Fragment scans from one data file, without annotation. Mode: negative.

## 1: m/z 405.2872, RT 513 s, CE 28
61.987(100)
93.000(16)
405.287(17)

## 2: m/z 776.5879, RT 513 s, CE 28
464.284(50)
465.288(14)
776.589(100)

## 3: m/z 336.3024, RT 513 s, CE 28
334.286(7)
336.302(100)

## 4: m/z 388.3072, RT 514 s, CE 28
342.301(100)

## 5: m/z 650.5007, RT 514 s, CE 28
61.987(5)
139.112(4)
171.102(3)
214.145(8)
277.217(12)
279.233(11)
293.212(5)
650.501(100)

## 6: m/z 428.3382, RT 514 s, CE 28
61.987(51)
89.977(25)
117.066(22)
320.296(19)
381.312(100)
382.314(24)
383.330(17)
401.285(19)

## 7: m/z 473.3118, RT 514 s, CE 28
61.987(100)
169.097(13)
269.249(23)
294.243(13)
471.325(41)

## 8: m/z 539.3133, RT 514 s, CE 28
61.987(21)
169.159(9)
174.092(32)
193.159(25)
219.175(17)
237.149(30)
245.166(10)
255.233(8)
257.166(10)
263.165(20)
299.176(100)
300.180(19)
414.229(17)
495.323(44)
496.327(14)
539.310(79)

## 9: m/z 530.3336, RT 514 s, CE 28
61.987(8)
202.072(9)
281.249(100)
282.252(19)
422.339(4)
528.382(6)

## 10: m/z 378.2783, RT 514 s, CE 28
79.956(100)
334.286(30)

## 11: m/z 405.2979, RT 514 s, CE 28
61.987(100)

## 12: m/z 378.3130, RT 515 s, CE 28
334.287(13)
348.302(6)
360.302(3)
378.312(100)

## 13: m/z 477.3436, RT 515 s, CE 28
91.039(100)

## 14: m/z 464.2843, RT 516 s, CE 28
63.962(31)
73.982(5)
98.060(8)
99.985(4)
117.972(7)
129.025(41)
130.032(4)
135.030(4)
191.025(100)
192.028(6)
464.282(8)

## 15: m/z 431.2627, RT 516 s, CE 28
91.039(7)
96.959(1)
345.153(1)
367.297(2)
386.275(1)
429.246(2)
431.265(100)

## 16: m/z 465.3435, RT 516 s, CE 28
135.031(100)
191.025(99)
463.326(80)

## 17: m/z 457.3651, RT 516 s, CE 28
61.987(27)
129.102(45)
409.344(56)
410.346(100)
411.360(100)
412.365(25)
457.362(17)

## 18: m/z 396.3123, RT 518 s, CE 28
116.071(100)
352.323(11)
396.312(96)

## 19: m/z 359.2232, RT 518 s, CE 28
245.191(13)
315.233(80)
316.235(15)
359.223(100)

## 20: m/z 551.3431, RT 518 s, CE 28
61.987(40)
253.093(8)
269.248(100)
270.252(16)
505.338(17)

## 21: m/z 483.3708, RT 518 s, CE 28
73.040(10)
171.092(16)
188.119(78)
189.122(8)
245.141(20)
294.244(7)
311.270(21)
312.275(3)
483.371(100)

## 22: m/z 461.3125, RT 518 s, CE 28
61.987(100)
118.050(19)
414.361(48)
415.362(20)

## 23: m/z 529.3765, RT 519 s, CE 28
171.092(7)
188.119(41)
245.141(13)
311.270(13)
483.370(100)
484.374(29)

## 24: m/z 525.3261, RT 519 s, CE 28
61.987(10)
79.956(44)
243.034(8)
525.325(100)

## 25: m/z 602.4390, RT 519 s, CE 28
61.987(4)
128.034(17)
219.134(8)
228.171(4)
254.249(5)
255.232(5)
257.212(19)
258.215(4)
318.203(20)
556.433(100)
557.437(33)
558.439(4)

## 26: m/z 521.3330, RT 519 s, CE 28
57.924(2)
57.927(4)
79.956(11)
95.951(19)
96.959(9)
164.014(6)
234.093(3)
491.322(12)
492.324(6)
493.333(5)
519.315(11)
521.332(100)

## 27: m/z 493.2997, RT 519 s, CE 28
96.959(24)
493.300(100)

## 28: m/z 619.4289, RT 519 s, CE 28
61.987(100)
84.045(5)
362.237(10)
574.451(9)
583.444(3)
619.424(7)

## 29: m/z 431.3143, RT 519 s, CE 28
61.987(33)
89.023(3)
91.039(19)
135.030(8)
281.248(3)
296.259(3)
367.297(8)
385.311(13)
386.273(5)
386.317(3)
431.317(100)

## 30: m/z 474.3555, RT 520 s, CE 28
61.987(100)
71.013(4)

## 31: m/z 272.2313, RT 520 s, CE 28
59.013(100)
270.215(4)
272.231(13)

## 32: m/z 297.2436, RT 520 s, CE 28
295.228(8)
297.243(100)

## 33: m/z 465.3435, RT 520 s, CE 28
191.025(100)

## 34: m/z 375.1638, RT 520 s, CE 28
316.150(73)
317.154(14)
331.174(52)
332.177(12)
373.275(100)
375.164(29)

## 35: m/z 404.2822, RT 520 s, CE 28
107.049(8)
119.049(4)
163.039(9)
180.066(78)
181.069(7)
240.233(10)
252.233(3)
360.291(12)
361.293(3)
404.281(100)

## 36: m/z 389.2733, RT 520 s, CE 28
342.302(100)

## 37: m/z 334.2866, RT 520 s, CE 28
137.059(3)
334.286(100)

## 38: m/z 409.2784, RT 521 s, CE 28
407.264(2)
409.278(100)

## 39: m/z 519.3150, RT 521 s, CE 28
57.927(3)
79.956(2)
95.951(2)
96.959(9)
491.320(42)
492.324(12)
493.333(7)
519.316(100)

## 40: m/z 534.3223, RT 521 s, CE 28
61.987(100)
96.008(3)
471.327(10)

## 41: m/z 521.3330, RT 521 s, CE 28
59.013(20)
61.987(15)
71.013(23)
73.029(13)
85.028(13)
101.023(68)
113.023(41)
161.045(58)
475.327(100)
476.330(29)
477.342(12)
521.333(16)

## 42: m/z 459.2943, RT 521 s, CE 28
51.031(2)
51.034(5)
96.959(2)
359.168(1)
373.183(4)
374.188(1)
406.182(2)
411.361(1)
457.279(8)
459.294(100)

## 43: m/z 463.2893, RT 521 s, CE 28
96.959(42)
191.025(1)
461.295(8)
463.289(100)

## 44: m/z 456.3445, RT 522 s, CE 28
73.040(5)
82.029(5)
127.050(15)
129.103(6)
144.077(6)
282.281(8)
339.301(21)
409.344(18)
410.339(100)
411.354(35)
412.363(5)

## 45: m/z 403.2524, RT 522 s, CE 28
73.029(5)
93.000(9)
107.049(10)
119.050(5)
131.016(8)
162.055(4)
163.039(10)
180.066(100)
181.069(6)
240.233(12)
252.233(6)
329.249(3)
339.236(4)
360.291(18)

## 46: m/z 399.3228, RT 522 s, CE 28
84.044(25)
354.301(100)

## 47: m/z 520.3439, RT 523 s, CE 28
61.987(5)
147.044(9)
164.071(63)
165.074(5)
372.292(8)
520.343(100)

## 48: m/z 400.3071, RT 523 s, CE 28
61.987(59)
71.013(49)
73.029(38)
117.066(43)
131.016(63)
326.306(40)
329.252(36)
354.301(100)

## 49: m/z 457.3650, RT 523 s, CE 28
411.358(100)

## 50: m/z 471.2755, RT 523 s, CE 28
61.987(16)
112.039(3)
169.098(5)
207.029(14)
233.096(3)
254.249(3)
255.232(2)
294.243(5)
407.329(3)
423.360(5)
424.363(2)
469.257(2)
469.326(3)
471.273(100)

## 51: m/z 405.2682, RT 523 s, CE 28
93.000(59)
180.066(100)
360.292(19)

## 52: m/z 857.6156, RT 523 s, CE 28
811.608(43)
812.617(28)
857.613(100)

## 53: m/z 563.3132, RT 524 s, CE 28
61.987(17)
174.092(24)
217.159(16)
245.166(18)
261.149(34)
287.166(19)
299.177(75)
300.180(19)
438.230(16)
519.324(30)
563.312(100)

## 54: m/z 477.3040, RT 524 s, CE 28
53.032(2)
53.035(5)
96.959(67)
475.292(7)
477.307(100)

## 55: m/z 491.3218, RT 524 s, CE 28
79.956(10)
96.959(49)
149.060(2)
229.017(4)
489.307(13)
491.323(100)

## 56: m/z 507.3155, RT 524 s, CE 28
56.370(4)
96.959(5)
507.315(100)

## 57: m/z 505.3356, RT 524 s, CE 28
79.956(5)
96.959(37)
503.324(6)
505.340(100)

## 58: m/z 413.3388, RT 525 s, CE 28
129.066(37)
254.249(8)
349.286(13)
367.296(100)
368.299(24)
369.311(18)
411.351(8)

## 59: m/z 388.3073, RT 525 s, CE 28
70.029(15)
342.301(100)
343.305(21)

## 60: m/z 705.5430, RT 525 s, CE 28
61.987(4)
253.093(5)
295.228(4)
598.483(5)
603.510(3)
641.529(9)
642.533(5)
659.537(100)
660.541(44)
661.546(8)
705.551(13)

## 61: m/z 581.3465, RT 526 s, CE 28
61.987(27)
101.060(14)
115.075(7)
143.107(20)
152.995(12)
171.138(15)
185.154(28)
199.170(33)
213.186(24)
227.201(51)
228.204(7)
255.114(27)
255.233(22)
269.248(41)
270.251(8)
581.347(100)

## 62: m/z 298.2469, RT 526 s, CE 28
139.112(6)
155.144(4)
253.254(11)
296.231(20)
298.247(100)

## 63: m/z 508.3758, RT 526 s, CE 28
61.987(25)
224.140(12)
462.370(100)
463.375(33)
